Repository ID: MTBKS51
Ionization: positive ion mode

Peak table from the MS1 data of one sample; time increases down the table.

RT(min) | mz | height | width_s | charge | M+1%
15.13 | 428.424 | 9.2e1 | 11 | - | -
15.13 | 437.392 | 9.0e1 | 9 | - | -
15.13 | 427.406 | 8.5e1 | 9 | - | -
15.13 | 661.643 | 6.7e1 | 8 | - | -
15.13 | 651.655 | 6.3e1 | 9 | - | -
15.13 | 414.415 | 6.2e1 | 9 | - | -
15.13 | 663.674 | 5.2e1 | 6 | - | -
15.13 | 224.996 | 3.9e1 | 5 | - | -
15.14 | 519.475 | 1.8e2 | 22 | - | -
15.14 | 424.384 | 1.6e2 | 5 | - | -
15.14 | 583.458 | 1.5e2 | 6 | - | -
15.14 | 745.494 | 1.3e2 | 5 | - | -
15.14 | 644.610 | 1.2e2 | 11 | - | -
15.14 | 794.508 | 1.2e2 | 7 | - | -
15.14 | 577.559 | 1.2e2 | 4 | - | -
15.14 | 638.651 | 9.4e1 | 8 | - | -
15.14 | 515.434 | 8.8e1 | 9 | - | -
15.14 | 633.609 | 8.5e1 | 18 | - | -
15.14 | 445.342 | 8.0e1 | 9 | - | -
15.14 | 354.305 | 5.3e1 | 4 | - | -
15.14 | 158.971 | 5.2e1 | 9 | - | -
15.14 | 747.548 | 5.0e1 | 3 | - | -
15.14 | 598.630 | 4.4e1 | 4 | - | -
15.15 | 583.447 | 1.3e2 | 5 | - | -
15.15 | 463.409 | 1.1e2 | 14 | - | -
15.15 | 664.679 | 7.7e1 | 6 | - | -
15.15 | 441.427 | 7.5e1 | 4 | - | -
15.15 | 569.595 | 6.9e1 | 5 | - | -
15.15 | 457.461 | 6.8e1 | 4 | - | -
15.15 | 472.394 | 6.4e1 | 8 | - | -
15.15 | 381.215 | 5.3e1 | 4 | - | -
15.15 | 785.491 | 4.9e1 | 6 | - | -
15.15 | 494.810 | 4.4e1 | 4 | - | -
15.15 | 622.630 | 1.8e2 | 3 | - | -
15.15 | 462.412 | 1.7e2 | 24 | - | -
15.15 | 514.445 | 1.3e2 | 27 | - | -
15.15 | 577.552 | 1.3e2 | 17 | - | -
15.15 | 648.644 | 1.3e2 | 19 | - | -
15.15 | 559.501 | 1.1e2 | 3 | - | -
15.15 | 396.347 | 9.8e1 | 13 | - | -
